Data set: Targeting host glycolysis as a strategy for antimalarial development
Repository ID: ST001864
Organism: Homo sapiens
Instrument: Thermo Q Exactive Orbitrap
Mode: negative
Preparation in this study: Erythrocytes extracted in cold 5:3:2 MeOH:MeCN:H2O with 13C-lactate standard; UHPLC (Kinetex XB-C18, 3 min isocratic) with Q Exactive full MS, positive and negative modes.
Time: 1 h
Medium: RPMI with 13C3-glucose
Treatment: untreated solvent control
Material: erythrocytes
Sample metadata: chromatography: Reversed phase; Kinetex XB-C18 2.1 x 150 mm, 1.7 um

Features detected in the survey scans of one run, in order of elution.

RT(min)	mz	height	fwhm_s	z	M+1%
1.76	141.010	7.4e3	13	-	-
1.78	157.097	7.9e3	7	-	-
1.78	167.056	7.4e3	17	-	-
1.79	237.974	8.5e3	10	-	-
1.79	198.051	8.2e3	11	-	-
1.80	151.061	8.8e3	66	-	-
1.80	225.087	8.2e3	7	-	-
1.80	222.120	8.1e3	10	-	-
1.80	203.082	7.7e3	16	-	-
1.80	149.023	7.1e3	6	-	-
1.82	250.144	8.9e3	18	-	-
1.87	177.058	8.9e3	20	-	-
1.87	225.062	6.8e3	8	-	-
1.88	85.011	8.8e3	60	-	-
1.88	171.047	8.2e3	10	-	-
1.88	118.968	6.4e3	6	-	-
1.91	171.065	7.4e3	8	-	-
1.92	115.021	6.5e3	14	-	-
1.93	157.011	8.2e3	11	-	-
1.93	125.023	8.1e3	21	-	-
1.95	75.026	8.9e3	9	-	-
1.96	96.031	8.4e3	16	-	-
1.97	190.948	7.5e3	8	-	-
1.97	69.010	7.3e3	7	-	-
2.00	203.082	8.6e3	16	-	-
2.01	89.924	8.6e3	5	-	-
2.01	109.998	7.6e3	22	-	-
2.01	168.029	7.4e3	30	-	-
2.01	137.042	6.8e3	7	-	-
2.03	102.063	7.9e3	28	-	-
2.03	189.077	6.3e3	6	-	-
2.04	137.054	8.1e3	26	-	-
2.04	94.039	7.6e3	13	-	-
2.04	260.104	7.0e3	10	-	-
2.04	238.119	5.4e3	3	-	-
2.07	74.031	8.1e3	10	-	-
2.07	173.056	7.6e3	23	-	-
2.07	267.065	7.4e3	10	-	-
2.07	264.160	6.8e3	21	-	-
2.08	157.969	8.0e3	4	-	-
